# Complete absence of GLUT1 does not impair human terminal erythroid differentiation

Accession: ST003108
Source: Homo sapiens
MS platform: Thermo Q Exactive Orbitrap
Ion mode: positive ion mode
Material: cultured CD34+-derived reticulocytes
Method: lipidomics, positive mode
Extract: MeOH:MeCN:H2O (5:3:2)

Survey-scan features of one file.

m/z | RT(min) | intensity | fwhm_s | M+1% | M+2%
389.2759 | 0.67 | 5.3e4 | 17 | - | -
243.2180 | 0.67 | 3.6e4 | 43 | - | -
337.1043 | 0.67 | 3.5e4 | 14 | - | -
169.1336 | 0.67 | 3.4e4 | 35 | - | -
278.9556 | 0.67 | 2.2e4 | 42 | - | -
263.1460 | 0.70 | 4.4e4 | 23 | - | -
806.4917 | 0.70 | 3.4e4 | 9 | - | -
536.3352 | 0.70 | 3.1e4 | 8 | - | -
621.3720 | 0.72 | 8.3e4 | 10 | - | -
364.9521 | 0.72 | 2.0e4 | 13 | - | -
129.1388 | 0.72 | 2.0e4 | 43 | - | -
524.9644 | 0.72 | 1.8e4 | 8 | - | -
211.1693 | 0.74 | 6.3e4 | 4 | - | -
193.1224 | 0.74 | 3.4e4 | 7 | - | -
273.1098 | 0.74 | 3.3e4 | 10 | - | -
985.2349 | 0.74 | 2.5e4 | 77 | - | -
269.2336 | 0.74 | 2.4e4 | 27 | - | -
321.1311 | 0.74 | 1.9e4 | 27 | - | -
331.0050 | 0.74 | 1.9e4 | 12 | - | -
379.2479 | 0.76 | 1.4e5 | 4 | - | -
163.1114 | 0.76 | 7.0e4 | 4 | - | -
180.1471 | 0.76 | 6.1e4 | 43 | - | -
219.1738 | 0.76 | 5.2e4 | 4 | - | -
280.9546 | 0.76 | 4.5e4 | 48 | - | -
180.9784 | 0.76 | 4.3e4 | 56 | - | -
304.9660 | 0.76 | 2.0e4 | 16 | - | -
240.9755 | 0.76 | 2.0e4 | 42 | - | -
376.9325 | 0.76 | 1.9e4 | 9 | - | -
289.1622 | 0.76 | 1.8e4 | 10 | - | -
396.2493 | 0.76 | 1.8e4 | 8 | - | -
289.9805 | 0.76 | 1.6e4 | 10 | - | -
357.2787 | 0.78 | 1.7e5 | 4 | - | -
410.3264 | 0.78 | 9.5e4 | 4 | - | -
291.2543 | 0.78 | 7.2e4 | 31 | - | -
241.0361 | 0.78 | 4.1e4 | 55 | - | -
282.9494 | 0.78 | 1.9e4 | 16 | - | -
240.2321 | 0.80 | 7.1e4 | 4 | - | -
704.2114 | 0.80 | 2.1e4 | 72 | - | -
790.5183 | 0.80 | 2.1e4 | 8 | - | -
132.1021 | 0.80 | 1.5e4 | 10 | - | -
370.2589 | 0.83 | 1.5e5 | 4 | - | -
375.2140 | 0.83 | 6.7e4 | 7 | - | -
223.0969 | 0.83 | 5.1e4 | 4 | - | -
299.0615 | 0.83 | 1.7e4 | 12 | - | -
1118.2421 | 0.87 | 2.8e4 | 91 | 75 | -
776.2304 | 0.87 | 1.7e4 | 10 | - | -
1041.2455 | 0.87 | 1.4e4 | 29 | - | -
174.1602 | 0.87 | 1.4e4 | 9 | - | -
987.2353 | 0.87 | 1.4e4 | 16 | - | -
285.2901 | 0.89 | 7.9e4 | 5 | - | -
467.3959 | 0.89 | 6.7e4 | 6 | - | -
241.0258 | 0.89 | 3.4e4 | 64 | - | -
409.3425 | 0.89 | 2.9e4 | 5 | - | -
293.2092 | 0.89 | 2.6e4 | 38 | - | -
467.3483 | 0.91 | 1.3e5 | 5 | 31 | -
318.3005 | 0.91 | 1.1e5 | 4 | - | -
420.3320 | 0.91 | 6.8e4 | 9 | - | -
244.1030 | 0.91 | 4.3e4 | 83 | - | -
200.0230 | 0.91 | 4.0e4 | 86 | - | -
206.0775 | 0.91 | 2.5e4 | 52 | - | -
241.0495 | 0.91 | 2.1e4 | 48 | - | -
222.0377 | 0.91 | 1.6e4 | 14 | - | -
179.0353 | 0.93 | 3.7e4 | 85 | - | -
376.3059 | 0.93 | 3.6e4 | 5 | - | -
397.2352 | 0.93 | 3.4e4 | 5 | - | -
441.2612 | 0.93 | 2.7e4 | 5 | - | -
191.1795 | 0.93 | 2.1e4 | 8 | - | -
157.0046 | 0.93 | 1.8e4 | 31 | - | -
139.0179 | 0.93 | 1.4e4 | 13 | - | -
172.0969 | 0.93 | 1.4e4 | 26 | - | -
271.2268 | 0.96 | 4.7e4 | 30 | - | -
381.2611 | 0.96 | 3.2e4 | 5 | - | -
419.7748 | 0.96 | 2.7e4 | 8 | - | -
838.5418 | 0.96 | 2.3e4 | 8 | - | -
140.0707 | 0.96 | 1.8e4 | 43 | - | -
983.2763 | 0.96 | 1.3e4 | 10 | - | -
169.1224 | 0.96 | 1.3e4 | 8 | - | -
222.0550 | 0.98 | 4.4e4 | 63 | - | -
370.2952 | 0.98 | 2.5e4 | 9 | - | -
419.3154 | 0.98 | 1.4e4 | 9 | - | -
1042.2445 | 0.98 | 1.3e4 | 12 | - | -
185.0821 | 1.00 | 6.5e4 | 102 | - | -
167.0485 | 1.00 | 5.1e4 | 77 | - | -
244.2636 | 1.00 | 3.2e4 | 17 | - | -
260.0806 | 1.00 | 2.7e4 | 78 | - | -
127.1231 | 1.00 | 2.7e4 | 55 | - | -
199.0391 | 1.00 | 2.6e4 | 64 | - | -
158.1176 | 1.00 | 2.5e4 | 85 | - | -
200.0042 | 1.00 | 2.1e4 | 53 | - | -
128.0708 | 1.00 | 1.7e4 | 39 | - | -
140.0019 | 1.02 | 1.4e5 | 102 | - | -
352.2247 | 1.02 | 1.2e5 | 10 | 20 | -
270.3155 | 1.02 | 6.7e4 | 8 | - | -
142.0350 | 1.02 | 5.4e4 | 73 | - | -
158.0126 | 1.02 | 4.9e4 | 90 | - | -
236.2373 | 1.02 | 4.2e4 | 10 | - | -
156.1496 | 1.02 | 3.4e4 | 60 | - | -
1178.2090 | 1.02 | 2.4e4 | 69 | - | -
207.1382 | 1.02 | 2.0e4 | 5 | - | -
209.1280 | 1.02 | 1.5e4 | 10 | - | -
